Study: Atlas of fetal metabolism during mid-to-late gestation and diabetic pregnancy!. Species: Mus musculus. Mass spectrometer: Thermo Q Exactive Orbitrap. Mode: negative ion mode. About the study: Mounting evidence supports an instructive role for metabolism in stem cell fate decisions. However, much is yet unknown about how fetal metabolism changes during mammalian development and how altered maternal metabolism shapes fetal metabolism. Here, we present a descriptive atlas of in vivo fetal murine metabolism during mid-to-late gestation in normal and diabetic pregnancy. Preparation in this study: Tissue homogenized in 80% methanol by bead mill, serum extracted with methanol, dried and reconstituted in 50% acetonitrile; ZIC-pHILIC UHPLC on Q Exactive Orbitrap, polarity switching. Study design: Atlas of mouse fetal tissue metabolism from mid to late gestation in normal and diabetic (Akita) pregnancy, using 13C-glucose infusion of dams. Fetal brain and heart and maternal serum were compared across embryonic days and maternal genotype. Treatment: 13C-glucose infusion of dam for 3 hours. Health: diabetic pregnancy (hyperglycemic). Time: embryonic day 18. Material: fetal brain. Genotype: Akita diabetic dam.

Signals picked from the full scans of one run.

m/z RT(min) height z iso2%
298.023 4.55 3.5e4 - -
235.039 4.55 3.5e4 - -
381.042 4.55 3.3e4 - -
173.956 4.55 3.0e4 - -
102.063 4.55 2.2e4 - -
146.060 4.55 2.2e4 - -
223.108 4.55 1.4e4 - -
130.046 4.61 1.9e5 - -
169.016 4.61 1.9e5 - -
130.069 4.61 1.6e5 - -
130.126 4.61 1.3e5 - -
130.081 4.61 1.1e5 - -
372.104 4.61 1.1e5 - -
270.101 4.61 7.5e4 - -
348.090 4.61 6.5e4 - -
99.007 4.61 3.8e4 - -
266.115 4.61 3.6e4 - -
205.089 4.61 3.5e4 - -
165.997 4.61 3.1e4 - -
265.119 4.61 2.1e4 - -
386.181 4.61 1.9e4 - -
205.159 4.61 1.8e4 - -
160.097 4.66 2.0e5 - -
119.034 4.66 2.0e5 - -
130.125 4.66 1.9e5 - -
202.107 4.66 1.8e5 - -
130.101 4.66 1.7e5 - -
158.117 4.66 1.6e5 1 19
322.113 4.66 1.2e5 1 -
183.030 4.66 1.1e5 - -
302.000 4.66 9.3e4 - -
182.934 4.66 7.0e4 - -
132.090 4.66 6.6e4 - -
196.072 4.66 6.1e4 - -
131.083 4.66 5.5e4 - -
231.098 4.66 4.8e4 - -
130.106 4.66 4.7e4 - -
130.065 4.66 4.0e4 - -
308.073 4.66 4.0e4 - -
130.096 4.66 3.8e4 - -
159.076 4.66 3.3e4 - -
264.073 4.66 3.2e4 - -
184.987 4.66 3.2e4 - -
226.074 4.66 3.1e4 - -
197.021 4.66 3.1e4 - -
95.004 4.66 2.9e4 - -
152.051 4.66 2.9e4 - -
204.114 4.66 2.9e4 - -
220.118 4.66 2.8e4 - -
149.043 4.66 2.7e4 - -
173.092 4.66 2.7e4 - -
160.948 4.66 2.5e4 - -
152.021 4.66 2.2e4 - -
286.090 4.66 2.0e4 - -
128.038 4.66 1.7e4 - -
254.248 4.66 1.6e4 - -
122.032 4.66 1.4e4 - -
280.078 4.71 1.2e5 1 -
130.082 4.71 8.6e4 - -
235.953 4.71 7.8e4 - -
411.126 4.71 7.1e4 - -
386.120 4.71 5.3e4 - -
150.016 4.71 4.0e4 - -
128.050 4.71 3.8e4 - -
242.103 4.71 3.5e4 - -
128.073 4.71 3.3e4 - -
182.930 4.71 3.3e4 - -
310.129 4.71 3.2e4 - -
267.083 4.71 3.0e4 - -
184.097 4.71 2.8e4 - -
239.064 4.71 2.5e4 - -
347.145 4.71 2.2e4 - -
236.059 4.71 1.9e4 - -
217.071 4.71 1.8e4 - -
281.098 4.76 1.7e5 - -
176.055 4.76 1.6e5 1 -
264.108 4.76 1.4e5 1 -
236.004 4.76 1.3e5 - -
310.096 4.76 7.8e4 - -
182.048 4.76 4.9e4 - -
179.066 4.76 3.8e4 - -
273.076 4.76 3.1e4 - -
444.198 4.76 2.9e4 - -
300.119 4.76 2.7e4 - -
339.122 4.76 2.3e4 - -
134.972 4.76 2.1e4 - -
447.209 4.76 2.1e4 - -
138.986 4.76 1.9e4 - -
381.187 4.76 1.7e4 - -
132.047 4.76 1.6e4 - -
130.071 4.82 1.4e5 - -
130.103 4.82 1.1e5 - -
118.050 4.82 6.3e4 - -
308.080 4.82 5.0e4 - -
131.044 4.82 4.3e4 - -
185.092 4.82 2.8e4 - -
284.082 4.82 2.7e4 - -
139.050 4.82 2.4e4 - -
166.060 4.82 2.0e4 - -
280.085 4.87 1.6e5 - -
182.936 4.87 1.1e5 - -
244.031 4.87 1.1e5 - -
392.112 4.87 8.2e4 - -
144.974 4.87 7.3e4 - -
148.090 4.87 6.9e4 - -
250.067 4.87 6.4e4 - -
156.012 4.87 6.3e4 - -
283.133 4.87 5.7e4 - -
134.081 4.87 3.7e4 - -
316.116 4.87 3.0e4 - -
266.089 4.87 2.7e4 - -
212.059 4.87 2.5e4 - -
246.109 4.87 2.5e4 - -
359.131 4.87 1.8e4 - -
245.114 4.87 1.8e4 - -
260.128 4.87 1.4e4 - -
253.049 4.92 1.6e5 - -
322.008 4.92 1.5e5 - -
188.035 4.92 8.3e4 - -
127.050 4.92 7.7e4 - -
147.994 4.92 7.0e4 - -
148.023 4.92 6.8e4 - -
148.061 4.92 6.6e4 - -
189.087 4.92 5.4e4 - -
319.076 4.92 4.2e4 - -
265.123 4.92 4.0e4 - -
182.996 4.92 3.2e4 - -
232.025 4.92 3.2e4 - -
234.097 4.92 3.0e4 - -
311.099 4.92 2.8e4 - -
157.015 4.92 2.5e4 - -
418.182 4.92 2.3e4 - -
296.073 4.92 2.1e4 - -
302.051 4.92 2.1e4 - -
322.059 4.92 2.1e4 - -
243.087 4.92 1.9e4 - -
137.985 4.92 1.9e4 - -
201.087 4.92 1.9e4 - -
211.108 4.92 1.8e4 - -
162.076 4.92 1.6e4 - -
140.070 4.98 7.2e4 - -
145.997 4.98 6.7e4 - -
100.039 4.98 5.1e4 - -
390.115 4.98 4.5e4 - -
390.133 4.98 4.2e4 - -
148.037 4.98 4.2e4 - -
146.051 4.98 3.8e4 - -
384.152 4.98 3.8e4 - -
182.012 4.98 3.5e4 - -
406.197 4.98 3.4e4 - -
82.028 4.98 3.1e4 - -
146.066 4.98 2.6e4 - -
209.040 4.98 2.6e4 - -
388.135 4.98 2.6e4 - -
145.060 4.98 2.5e4 - -
139.013 4.98 2.4e4 - -
152.070 4.98 1.5e4 - -
74.023 5.03 1.3e5 - -
210.043 5.03 8.9e4 - -
278.124 5.03 7.8e4 - -
203.049 5.03 4.8e4 - -
198.054 5.03 4.4e4 - -
104.034 5.03 4.3e4 - -
203.111 5.03 4.3e4 - -
293.098 5.03 4.1e4 - -
317.100 5.03 3.9e4 - -
317.994 5.03 3.5e4 - -
168.027 5.03 3.1e4 - -
168.040 5.03 2.6e4 - -
284.144 5.03 2.6e4 - -
342.143 5.03 2.4e4 - -
287.124 5.03 2.4e4 - -
147.042 5.03 2.3e4 - -
374.114 5.03 2.3e4 - -
266.062 5.03 2.2e4 - -
291.083 5.03 1.9e4 - -
299.069 5.03 1.6e4 - -
77.013 5.03 1.6e4 - -
185.056 5.03 1.6e4 - -
287.064 5.03 1.4e4 - -
320.010 5.08 9.3e4 - -
182.955 5.08 7.9e4 - -
146.063 5.08 6.3e4 - -
524.250 5.08 5.7e4 - -
216.098 5.08 5.3e4 - -
145.999 5.08 4.3e4 - -
241.038 5.08 3.8e4 - -
204.079 5.08 3.5e4 - -
203.007 5.08 3.5e4 - -
337.088 5.08 3.4e4 - -
185.028 5.08 2.9e4 - -
142.065 5.08 2.8e4 - -
357.133 5.08 1.9e4 - -
137.023 5.08 1.9e4 - -
134.027 5.08 1.7e4 - -
215.103 5.08 1.7e4 - -
84.044 5.08 1.5e4 - -
414.170 5.13 2.2e5 1 -
429.153 5.13 1.1e5 - -
407.171 5.13 7.4e4 - -
